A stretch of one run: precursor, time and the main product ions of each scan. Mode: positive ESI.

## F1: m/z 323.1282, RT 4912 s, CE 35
Product m/z	104.995	133.032	136.977	160.977	199.004	259.155	263.187	291.140	292.271	295.155	305.304	308.237
Abundance	2	3	8	81	14	9	6	100	3	8	5	3

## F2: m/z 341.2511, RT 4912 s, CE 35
Product m/z	247.289	307.162	325.276
Abundance	3	8	100

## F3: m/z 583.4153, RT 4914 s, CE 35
Product m/z	203.112	209.189	221.221	247.109	249.271	275.319	357.322	364.405	375.382	377.336	385.411	399.426	425.469	477.419	491.389	509.567	547.562	565.582
Abundance	2	3	13	3	2	2	2	3	3	5	3	4	10	4	100	2	3	16

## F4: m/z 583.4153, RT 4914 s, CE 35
Product m/z	207.183	209.154	221.140	235.221	247.194	357.246	364.339	377.376	385.444	399.300	425.407	430.408	477.423	491.415	492.429	547.355	565.470	566.566
Abundance	3	4	16	3	3	3	3	6	4	5	11	3	6	100	14	3	23	7

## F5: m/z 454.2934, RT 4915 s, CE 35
Product m/z	313.286	321.057	408.235	436.296
Abundance	100	2	8	10

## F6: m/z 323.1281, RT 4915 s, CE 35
Product m/z	105.033	133.044	137.014	160.935	199.094	259.060	263.169	291.146	292.203	295.150	305.212	308.237
Abundance	2	3	7	79	15	11	4	100	2	7	6	3

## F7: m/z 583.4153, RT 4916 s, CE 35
Product m/z	197.082	207.207	209.169	221.165	247.299	357.382	364.346	375.266	377.389	385.425	399.432	425.471	438.473	477.492	491.462	547.450	565.459
Abundance	2	2	2	15	2	2	4	2	5	4	6	10	2	4	100	4	18

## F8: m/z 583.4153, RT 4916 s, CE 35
Product m/z	207.160	209.229	221.156	261.257	287.282	364.338	375.408	377.369	385.345	391.451	399.375	425.380	477.431	491.449	492.481	547.439	565.477	566.547
Abundance	3	3	20	4	4	4	4	7	4	4	5	14	8	100	22	4	25	11

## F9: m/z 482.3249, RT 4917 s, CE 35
Product m/z	183.945	464.405
Abundance	36	100

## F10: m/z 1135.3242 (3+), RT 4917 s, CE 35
Product m/z	468.865	472.164	866.879	959.082	994.449	1044.210	1051.255	1116.411	1117.437	1123.215	1282.530	1283.232	1292.208	1364.627	1440.577	1441.332	1458.700	1515.668
Abundance	29	36	40	63	34	45	40	52	40	49	30	73	41	59	100	62	93	40

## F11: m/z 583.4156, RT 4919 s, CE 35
Product m/z	209.146	221.169	261.264	357.261	375.447	377.370	385.344	391.380	399.436	425.410	426.423	477.444	491.445	492.528	509.531	547.491	565.510	566.513
Abundance	4	20	3	3	3	7	5	3	4	11	4	8	100	29	3	4	28	9

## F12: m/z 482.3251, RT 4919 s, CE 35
Product m/z	184.005	464.405
Abundance	36	100

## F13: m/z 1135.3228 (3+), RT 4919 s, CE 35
Product m/z	822.190	958.748	987.200	994.266	1050.593	1051.285	1081.655	1209.345	1282.893	1304.391	1364.401	1365.291	1408.385	1440.371	1441.020	1458.498	1459.543	1773.865
Abundance	34	48	15	45	44	38	16	100	62	31	17	15	46	25	21	97	13	14

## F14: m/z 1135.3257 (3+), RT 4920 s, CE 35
Product m/z	358.455	469.280	471.340	621.497	820.528	987.388	994.815	1032.010	1038.159	1051.003	1107.179	1180.793	1209.672	1282.937	1364.546	1458.519	1611.756	1671.755
Abundance	13	15	13	21	28	14	14	32	18	22	17	62	26	84	100	49	13	13

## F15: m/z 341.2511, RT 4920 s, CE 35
Product m/z	108.888	175.107	247.181	249.252	307.288	325.285
Abundance	2	2	3	2	5	100

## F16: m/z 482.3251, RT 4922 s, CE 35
Product m/z	184.088	464.421
Abundance	41	100

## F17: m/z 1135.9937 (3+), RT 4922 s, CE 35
Product m/z	489.071	822.262	923.475	958.906	987.232	994.057	1050.901	1051.736	1123.338	1180.840	1209.328	1283.176	1304.469	1364.547	1407.791	1440.691	1458.417	1459.222
Abundance	13	18	14	14	19	38	97	19	38	23	49	100	18	24	18	21	54	27

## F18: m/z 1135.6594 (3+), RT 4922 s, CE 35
Product m/z	744.459	816.065	866.583	905.535	994.261	1009.770	1041.953	1049.783	1081.737	1209.093	1282.955	1283.677	1330.381	1364.969	1440.185	1458.591	1486.615	1487.770
Abundance	22	23	35	23	59	20	24	39	26	47	50	58	22	27	38	100	22	28

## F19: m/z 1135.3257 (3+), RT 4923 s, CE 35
Product m/z	487.171	666.441	820.177	901.825	907.653	972.407	986.376	1004.393	1050.593	1063.482	1098.899	1108.468	1116.212	1116.843	1431.080	1458.421
Abundance	55	31	81	70	27	37	30	46	73	34	64	46	80	45	67	100

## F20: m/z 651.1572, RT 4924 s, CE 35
Product m/z	271.072	433.184	475.254	519.181	565.190	633.515
Abundance	100	4	5	66	7	2

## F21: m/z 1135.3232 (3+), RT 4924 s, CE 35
Product m/z	822.337	958.737	987.211	994.386	1044.243	1050.768	1107.243	1180.665	1209.414	1282.850	1304.155	1364.511	1408.149	1417.578	1440.915	1449.474	1458.430	1459.435
Abundance	44	28	21	47	22	44	24	46	62	100	29	65	15	25	29	15	87	23

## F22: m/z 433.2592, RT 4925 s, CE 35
Product m/z	146.857	155.001	165.183	215.151	233.184	251.168	269.072	271.140	341.148	361.344	387.189	397.303	414.678	415.358
Abundance	5	3	2	16	28	100	36	25	3	3	3	3	9	21

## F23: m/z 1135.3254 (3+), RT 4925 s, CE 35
Product m/z	822.323	958.835	987.262	994.497	1044.495	1050.853	1051.572	1181.078	1209.209	1209.957	1283.131	1304.283	1364.792	1408.107	1417.528	1441.283	1458.359	1459.193
Abundance	18	18	16	50	19	66	23	39	34	38	75	32	55	23	24	21	21	100

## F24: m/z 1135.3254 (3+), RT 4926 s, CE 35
Product m/z	381.349	513.179	696.492	820.302	914.608	958.805	985.192	1050.777	1116.718	1117.867	1122.615	1180.655	1282.892	1459.108	1514.996	1666.561	1771.526	1999.321
Abundance	14	21	20	23	23	32	20	68	15	22	31	25	100	20	22	33	13	16

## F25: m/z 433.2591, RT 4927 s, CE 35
Product m/z	133.071	136.936	146.964	165.104	167.074	215.134	233.233	251.170	269.187	271.177	415.037
Abundance	2	4	6	3	3	20	26	100	30	13	30

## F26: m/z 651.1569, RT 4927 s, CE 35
Product m/z	271.094	313.287	403.234	433.222	475.165	501.117	519.235	565.220	633.337
Abundance	100	3	4	7	4	3	70	7	4

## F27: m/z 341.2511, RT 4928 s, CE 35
Product m/z	109.023	121.024	135.047	146.964	161.027	217.151	245.223	247.270	299.363	305.315	323.263
Abundance	2	4	4	2	3	2	2	7	2	3	100

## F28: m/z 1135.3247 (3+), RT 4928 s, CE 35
Product m/z	822.379	840.301	866.622	958.872	987.359	994.424	1044.378	1050.971	1181.122	1209.579	1283.114	1304.493	1408.236	1417.280	1440.403	1458.629	1459.447	1489.385
Abundance	37	20	33	38	29	51	24	89	55	100	99	42	62	36	18	94	25	19

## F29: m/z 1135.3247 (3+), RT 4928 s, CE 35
Product m/z	810.320	933.098	958.690	984.964	985.599	987.258	1037.918	1042.352	1086.220	1089.411	1090.456	1097.446	1107.868	1118.104	1180.718	1458.394	1459.178	1486.557
Abundance	36	37	51	36	29	44	86	22	23	33	23	54	29	26	27	100	27	23

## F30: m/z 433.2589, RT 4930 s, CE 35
Product m/z	146.995	149.125	164.922	169.069	215.217	233.231	251.154	269.101	271.042	415.139
Abundance	7	2	3	2	24	27	100	33	7	25

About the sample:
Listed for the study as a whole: Petroselinum crispum, blank sample
Mass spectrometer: LTQ-FT (Thermo Fisher Scientific)
Sample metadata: cultivar: Paramount; tissue: shoot; organism: Petroselinum crispum; treatment: cultivation shelf grown, 34S labeled
Title: LC-MS analysis of parsley
Repository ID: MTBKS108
